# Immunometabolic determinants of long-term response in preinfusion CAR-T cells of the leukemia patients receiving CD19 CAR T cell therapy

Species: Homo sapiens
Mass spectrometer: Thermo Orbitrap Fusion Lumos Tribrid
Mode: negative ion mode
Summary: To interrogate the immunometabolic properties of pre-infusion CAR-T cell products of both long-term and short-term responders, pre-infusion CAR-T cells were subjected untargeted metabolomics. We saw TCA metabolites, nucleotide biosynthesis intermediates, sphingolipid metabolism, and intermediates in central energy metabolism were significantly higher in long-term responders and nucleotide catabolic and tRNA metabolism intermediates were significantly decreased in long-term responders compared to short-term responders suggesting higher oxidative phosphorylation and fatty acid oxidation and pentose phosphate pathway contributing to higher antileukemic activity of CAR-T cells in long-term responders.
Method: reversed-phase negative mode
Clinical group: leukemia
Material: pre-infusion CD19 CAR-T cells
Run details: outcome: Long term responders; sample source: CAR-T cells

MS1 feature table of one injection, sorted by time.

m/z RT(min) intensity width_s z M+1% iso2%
1178.4594 0.89 2.6e5 2 - - -
1297.0988 0.89 2.6e5 3 - - -
1206.4471 0.89 2.6e5 3 3 141 -
1371.2612 0.89 2.6e5 3 - - -
1048.1433 0.89 2.5e5 3 - - -
997.1582 0.89 2.5e5 2 - - -
246.9452 0.89 2.4e5 4 - - -
1455.7367 0.89 2.4e5 3 - - -
1223.7842 0.89 2.4e5 4 - - -
1189.1101 0.89 2.3e5 3 - - -
112.9891 0.89 2.3e5 5 - - -
1387.7426 0.89 2.3e5 2 - - -
888.3259 0.89 2.1e5 4 - - -
1002.4843 0.89 2.0e5 2 - - -
450.9080 0.89 1.9e5 3 - - -
452.9606 0.89 1.9e5 3 - - -
1121.4538 0.89 1.9e5 2 - - -
1183.2706 0.89 1.9e5 3 - - -
771.8310 0.89 1.8e5 5 - - -
586.8829 0.89 1.8e5 3 - - -
737.8364 0.89 1.8e5 4 - - -
1115.2816 0.89 1.7e5 3 - - -
1274.4333 0.89 1.7e5 2 - - -
1076.1309 0.89 1.7e5 2 - - -
1030.4707 0.89 1.6e5 3 - - -
997.4939 0.89 1.6e5 3 - - -
722.8605 0.89 1.6e5 3 - - -
768.3580 0.89 1.5e5 2 - - -
494.9121 0.89 1.5e5 3 - - -
1025.4793 0.90 4.0e5 3 - - -
1446.7329 0.90 3.9e5 3 - - -
1178.1263 0.90 3.9e5 3 - - -
1143.7843 0.90 3.7e5 3 - - -
1030.1374 0.90 3.4e5 3 - - -
979.3078 0.90 3.1e5 3 2 118 -
1013.3016 0.90 3.0e5 3 - - -
1480.7277 0.90 2.8e5 3 - - -
1155.7979 0.90 2.6e5 4 - - -
470.8965 0.92 3.9e5 3 - - -
892.7968 0.92 3.0e5 4 - - -
816.8254 0.93 2.1e5 3 - - -
199.0248 0.93 2.9e5 5 - - -
376.8103 0.94 3.3e5 3 - - -
614.6837 0.95 3.7e5 2 - - -
556.7244 0.95 3.0e5 3 - - -
355.0063 0.97 4.0e5 3 - - -
610.6416 0.97 3.7e5 2 - - -
416.7814 0.97 3.7e5 3 - - -
448.7162 0.97 3.6e5 2 - - -
424.7200 0.97 3.6e5 2 - - -
452.7581 0.97 3.5e5 2 - - -
554.6804 0.97 3.1e5 2 - - -
474.9662 0.97 2.9e5 2 - - -
532.9242 0.97 2.8e5 2 - - -
417.0073 0.97 2.3e5 3 - - -
356.7781 0.97 2.1e5 2 - - -
436.7659 0.97 2.0e5 3 - - -
534.7437 0.98 4.0e5 3 - - -
416.8290 0.98 4.0e5 4 - - -
494.7249 0.98 3.5e5 3 - - -
454.8041 0.98 3.4e5 5 - - -
476.7851 0.98 3.3e5 3 - - -
592.7025 0.98 3.1e5 3 - - -
296.8700 0.98 2.8e5 4 - - -
108.9023 0.98 2.8e5 3 - - -
477.0109 0.98 2.6e5 3 - - -
258.8742 0.98 2.4e5 3 - - -
110.8994 0.98 2.1e5 3 - - -
510.7172 0.98 2.1e5 2 - - -
259.9715 0.98 2.0e5 3 - - -
138.9152 0.99 4.0e5 4 - - -
243.9668 0.99 3.8e5 3 - - -
170.9028 0.99 2.8e5 3 - - -
181.8397 0.99 2.7e5 2 - - -
335.0691 0.99 2.4e5 4 - - -
250.8611 0.99 2.3e5 2 - - -
536.7886 0.99 2.2e5 2 - - -
145.0624 0.99 2.0e5 3 - - -
510.7650 0.99 1.7e5 3 - - -
290.8622 0.99 1.5e5 3 - - -
159.8793 0.99 1.2e5 2 - - -
396.8451 1.00 4.0e5 5 - - -
203.7982 1.00 3.7e5 3 - - -
214.0493 1.00 3.6e5 3 - - -
225.9873 1.00 3.2e5 2 - - -
211.8059 1.00 3.2e5 7 - - -
173.8433 1.00 2.8e5 2 - - -
175.8404 1.00 2.7e5 7 - - -
478.8294 1.00 2.4e5 2 - - -
514.8065 1.00 2.2e5 2 - - -
252.9061 1.00 2.1e5 5 - - -
352.8623 1.00 1.5e5 6 - - -
232.9028 1.00 1.3e5 7 - - -
280.0367 1.00 1.3e5 2 - - -
117.0195 1.00 1.1e5 77 - - -
598.7895 1.00 1.1e5 2 - - -
696.7658 1.00 1.0e5 2 - - -
472.8215 1.00 8.4e4 5 - - -
576.8068 1.01 3.1e5 2 - - -
530.9815 1.01 3.1e5 6 - - -
532.9788 1.01 2.9e5 7 - - -
554.8245 1.01 2.0e5 3 - - -
168.0284 1.01 2.0e5 2 - - -
221.0531 1.01 1.8e5 3 - - -
287.9874 1.01 1.6e5 2 - - -
676.9645 1.01 1.5e5 6 - - -
650.9410 1.01 1.4e5 3 - - -
652.9384 1.01 1.3e5 3 - - -
557.0047 1.01 1.2e5 7 - - -
738.9656 1.01 1.2e5 6 - - -
378.9832 1.01 9.4e4 7 - - -
296.8959 1.01 8.4e4 4 - - -
674.7846 1.01 8.2e4 4 - - -
171.0068 1.01 5.6e4 5 - - -
455.0301 1.01 5.6e4 3 - - -
654.9829 1.03 3.9e5 6 - - -
814.9597 1.03 3.1e5 4 - - -
354.0738 1.03 2.6e5 3 - - -
836.9417 1.03 2.4e5 6 - - -
612.9973 1.03 2.3e5 5 - - -
595.2043 1.03 2.0e5 3 - - -
201.0731 1.03 1.4e5 7 - - -
129.0198 1.03 1.3e5 16 - - -
121.0448 1.03 1.3e5 6 - - -
199.0210 1.03 1.3e5 5 - - -
956.9014 1.03 1.1e5 4 - - -
288.7796 1.03 9.3e4 6 - - -
165.0414 1.03 9.2e4 3 - - -
399.0091 1.03 9.1e4 4 - - -
999.0993 1.03 8.6e4 4 - - -
853.1178 1.03 8.2e4 5 - - -
520.1066 1.03 6.2e4 3 - - -
431.0379 1.04 3.7e5 4 - - -
795.1581 1.04 3.5e5 3 - - -
977.1175 1.04 3.1e5 3 1 34 -
412.8836 1.04 2.6e5 5 - - -
151.8748 1.04 2.5e5 6 - - -
619.0050 1.04 2.4e5 4 - - -
169.8348 1.04 2.3e5 5 - - -
553.0592 1.04 2.0e5 3 - - -
617.1860 1.04 2.0e5 4 - - -
158.9260 1.04 2.0e5 6 - - -
292.0734 1.04 2.0e5 6 - - -
292.9242 1.04 1.9e5 5 - - -
955.1348 1.04 1.8e5 3 - - -
381.8129 1.04 1.8e5 6 - - -
112.9995 1.04 1.7e5 2 - - -
527.1032 1.04 1.6e5 2 - - -
1097.0779 1.04 1.5e5 3 - - -
191.0202 1.04 1.5e5 3 - - -
138.8905 1.04 1.5e5 3 - - -
482.1197 1.04 1.4e5 2 - - -
797.1564 1.04 1.4e5 3 - - -
132.8683 1.04 1.3e5 3 - - -
550.9972 1.04 1.3e5 5 - - -
504.1020 1.04 1.3e5 3 - - -
115.9211 1.04 1.2e5 5 - - -
792.9777 1.04 1.2e5 3 - - -
433.0350 1.04 1.1e5 3 - - -
532.8424 1.04 1.1e5 4 - - -
614.2083 1.04 1.1e5 3 - - -
933.1536 1.04 1.0e5 2 - - -
289.0338 1.04 9.9e4 6 - - -
210.8088 1.04 9.4e4 6 - - -
358.0336 1.04 9.3e4 3 - - -
609.1056 1.04 9.3e4 3 - - -
712.9415 1.04 9.2e4 6 - - -
617.1360 1.04 9.0e4 3 - - -
255.8162 1.04 9.0e4 4 - - -
488.9969 1.04 8.9e4 6 - - -
912.9384 1.04 8.1e4 3 - - -
934.9197 1.04 7.9e4 4 - - -
770.9946 1.04 7.8e4 2 - - -
490.9930 1.04 6.7e4 5 - - -
915.1172 1.04 6.6e4 5 - - -
591.0149 1.04 6.3e4 4 - - -
319.8124 1.05 3.5e5 5 - - -
181.0391 1.05 2.3e5 3 - - -
321.8096 1.05 2.3e5 5 - - -
355.0898 1.05 2.0e5 6 - - -
507.9935 1.05 1.8e5 3 - - -
167.8374 1.05 1.5e5 5 - - -
565.9525 1.05 1.5e5 5 - - -
605.9709 1.05 1.4e5 3 1 58 -
171.8323 1.05 1.3e5 6 - - -
225.8287 1.05 1.1e5 6 - - -
503.9521 1.05 1.1e5 6 - - -
178.8347 1.05 1.0e5 7 - - -
543.9710 1.05 1.0e5 3 - - -
144.9239 1.05 9.2e4 5 - - -
348.9721 1.05 9.0e4 7 - - -
401.0953 1.05 8.5e4 4 - - -
168.9913 1.05 8.4e4 7 - - -
449.0010 1.05 8.4e4 5 - - -
732.9564 1.05 8.3e4 5 - - -
403.7944 1.05 8.2e4 7 - - -
505.9485 1.05 6.2e4 4 - - -
162.0425 1.05 5.8e4 36 - - -
437.0716 1.05 2.9e5 5 - - -
245.0440 1.05 2.8e5 4 - - -
